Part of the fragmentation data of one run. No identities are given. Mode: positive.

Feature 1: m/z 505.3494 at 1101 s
moz 280.144 | i 58 / moz 305.358 | i 56 / moz 315.947 | i 62 / moz 316.171 | i 54 / moz 319.197 | i 52 / moz 333.254 | i 59 / moz 354.889 | i 67 / moz 355.263 | i 74 / moz 356.257 | i 88 / moz 373.279 | i 73 / moz 388.121 | i 52 / moz 389.265 | i 73 / moz 391.271 | i 85 / moz 407.259 | i 85 / moz 417.135 | i 51 / moz 444.138 | i 65 / moz 453.302 | i 58 / moz 454.228 | i 60 / moz 460.154 | i 63 / moz 467.232 | i 70 / moz 472.365 | i 95 / moz 503.289 | i 100.

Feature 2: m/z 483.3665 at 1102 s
moz 95.089 | i 25 / moz 101.056 | i 75 / moz 105.073 | i 43 / moz 107.083 | i 29 / moz 111.080 | i 15 / moz 133.093 | i 13 / moz 163.107 | i 13 / moz 275.210 | i 17 / moz 279.224 | i 15 / moz 289.241 | i 15 / moz 344.054 | i 14 / moz 347.280 | i 13 / moz 363.272 | i 17 / moz 369.302 | i 25 / moz 377.034 | i 14 / moz 411.703 | i 15 / moz 425.999 | i 26 / moz 427.300 | i 17 / moz 428.310 | i 21 / moz 431.314 | i 29 / moz 468.323 | i 15 / moz 481.341 | i 100.

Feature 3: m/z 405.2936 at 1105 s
moz 109.105 | i 71 / moz 109.992 | i 62 / moz 125.072 | i 55 / moz 133.100 | i 46 / moz 155.107 | i 52 / moz 168.014 | i 61 / moz 269.186 | i 57 / moz 271.203 | i 49 / moz 273.124 | i 46 / moz 274.167 | i 88 / moz 281.071 | i 57 / moz 288.082 | i 52 / moz 299.064 | i 60 / moz 308.198 | i 48 / moz 335.223 | i 100 / moz 360.111 | i 58 / moz 362.264 | i 56 / moz 367.183 | i 61 / moz 369.261 | i 57 / moz 371.255 | i 49 / moz 387.118 | i 79 / moz 389.267 | i 88.

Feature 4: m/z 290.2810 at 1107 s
moz 91.048 | i 42 / moz 92.049 | i 5 / moz 95.078 | i 5 / moz 105.058 | i 6 / moz 115.955 | i 5 / moz 116.049 | i 4 / moz 191.953 | i 3 / moz 251.084 | i 4 / moz 259.107 | i 4 / moz 260.153 | i 5 / moz 264.101 | i 3 / moz 264.887 | i 2 / moz 272.165 | i 4 / moz 273.173 | i 4 / moz 290.282 | i 100.

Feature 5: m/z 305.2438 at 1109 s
moz 95.078 | i 38 / moz 96.061 | i 47 / moz 97.009 | i 35 / moz 99.063 | i 31 / moz 103.056 | i 48 / moz 105.067 | i 100 / moz 107.085 | i 83 / moz 109.100 | i 100 / moz 120.042 | i 38 / moz 132.042 | i 47 / moz 142.073 | i 48 / moz 144.092 | i 32 / moz 149.126 | i 39 / moz 151.126 | i 33 / moz 167.143 | i 37 / moz 269.214 | i 48 / moz 271.154 | i 47 / moz 273.180 | i 57 / moz 285.178 | i 31 / moz 288.154 | i 31 / moz 303.136 | i 52 / moz 303.265 | i 39.

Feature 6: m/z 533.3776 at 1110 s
moz 71.984 | i 2 / moz 102.089 | i 2 / moz 109.098 | i 3 / moz 125.090 | i 2 / moz 137.087 | i 2 / moz 279.172 | i 3 / moz 284.138 | i 2 / moz 345.211 | i 2 / moz 353.271 | i 2 / moz 383.328 | i 2 / moz 402.336 | i 2 / moz 434.221 | i 2 / moz 439.201 | i 2 / moz 441.359 | i 5 / moz 458.378 | i 2 / moz 459.388 | i 3 / moz 460.357 | i 3 / moz 464.351 | i 2 / moz 481.344 | i 2 / moz 499.409 | i 2 / moz 531.371 | i 10 / moz 533.377 | i 100.

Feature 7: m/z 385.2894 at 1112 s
moz 105.068 | i 76 / moz 109.100 | i 38 / moz 111.084 | i 100 / moz 119.082 | i 39 / moz 127.075 | i 51 / moz 267.158 | i 48 / moz 283.264 | i 41 / moz 286.142 | i 38 / moz 295.062 | i 49 / moz 297.131 | i 41 / moz 301.035 | i 60 / moz 304.229 | i 48 / moz 306.102 | i 77 / moz 314.716 | i 43 / moz 320.222 | i 43 / moz 331.262 | i 66 / moz 337.013 | i 43 / moz 349.304 | i 41 / moz 350.211 | i 39 / moz 367.274 | i 49 / moz 383.268 | i 61 / moz 383.355 | i 82.

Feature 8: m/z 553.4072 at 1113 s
moz 91.053 | i 1 / moz 95.082 | i 2 / moz 97.054 | i 1 / moz 99.076 | i 1 / moz 102.050 | i 1 / moz 105.072 | i 1 / moz 119.085 | i 1 / moz 127.036 | i 1 / moz 158.056 | i 1 / moz 271.232 | i 1 / moz 284.050 | i 1 / moz 333.249 | i 1 / moz 346.091 | i 1 / moz 347.198 | i 1 / moz 431.153 | i 1 / moz 501.309 | i 1 / moz 522.404 | i 1 / moz 550.372 | i 9 / moz 550.731 | i 1 / moz 551.171 | i 1 / moz 551.384 | i 15 / moz 553.402 | i 100.

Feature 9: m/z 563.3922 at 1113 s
moz 95.010 | i 2 / moz 107.062 | i 1 / moz 267.192 | i 1 / moz 279.147 | i 1 / moz 285.152 | i 1 / moz 290.092 | i 1 / moz 307.188 | i 2 / moz 335.249 | i 1 / moz 338.148 | i 1 / moz 380.155 | i 1 / moz 454.676 | i 1 / moz 460.395 | i 2 / moz 475.143 | i 1 / moz 490.343 | i 2 / moz 511.255 | i 1 / moz 526.282 | i 1 / moz 530.167 | i 1 / moz 550.062 | i 2 / moz 560.373 | i 2 / moz 561.311 | i 2 / moz 561.618 | i 2 / moz 563.385 | i 100.

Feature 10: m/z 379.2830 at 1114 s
moz 91.053 | i 8 / moz 98.092 | i 100 / moz 107.081 | i 6 / moz 109.114 | i 3 / moz 124.110 | i 4 / moz 247.110 | i 3 / moz 285.061 | i 5 / moz 289.162 | i 4 / moz 300.062 | i 4 / moz 364.295 | i 23.

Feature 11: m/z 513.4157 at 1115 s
moz 93.063 | i 41 / moz 95.083 | i 45 / moz 105.065 | i 75 / moz 107.079 | i 100 / moz 119.088 | i 54 / moz 122.058 | i 47 / moz 125.104 | i 42 / moz 133.098 | i 39 / moz 277.235 | i 40 / moz 284.985 | i 43 / moz 327.258 | i 46 / moz 329.168 | i 46 / moz 329.245 | i 45 / moz 330.017 | i 39 / moz 348.138 | i 53 / moz 349.284 | i 41 / moz 361.380 | i 40 / moz 369.308 | i 40 / moz 425.188 | i 49 / moz 441.342 | i 72 / moz 456.333 | i 41 / moz 459.389 | i 63.

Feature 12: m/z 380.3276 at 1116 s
moz 91.050 | i 1 / moz 98.092 | i 12 / moz 99.095 | i 1 / moz 105.067 | i 1 / moz 107.088 | i 1 / moz 159.121 | i 1 / moz 364.297 | i 1 / moz 378.174 | i 1 / moz 378.306 | i 1 / moz 380.329 | i 100.

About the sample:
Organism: Bacteria (unidentified marine isolate)
Mass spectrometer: micrOTOF-Q II
Study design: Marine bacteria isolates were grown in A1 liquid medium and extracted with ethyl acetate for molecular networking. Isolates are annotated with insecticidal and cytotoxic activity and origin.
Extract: ethyl acetate
Medium: A1 liquid medium
Insecticidal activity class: C
Material: bacterial culture extract
Method: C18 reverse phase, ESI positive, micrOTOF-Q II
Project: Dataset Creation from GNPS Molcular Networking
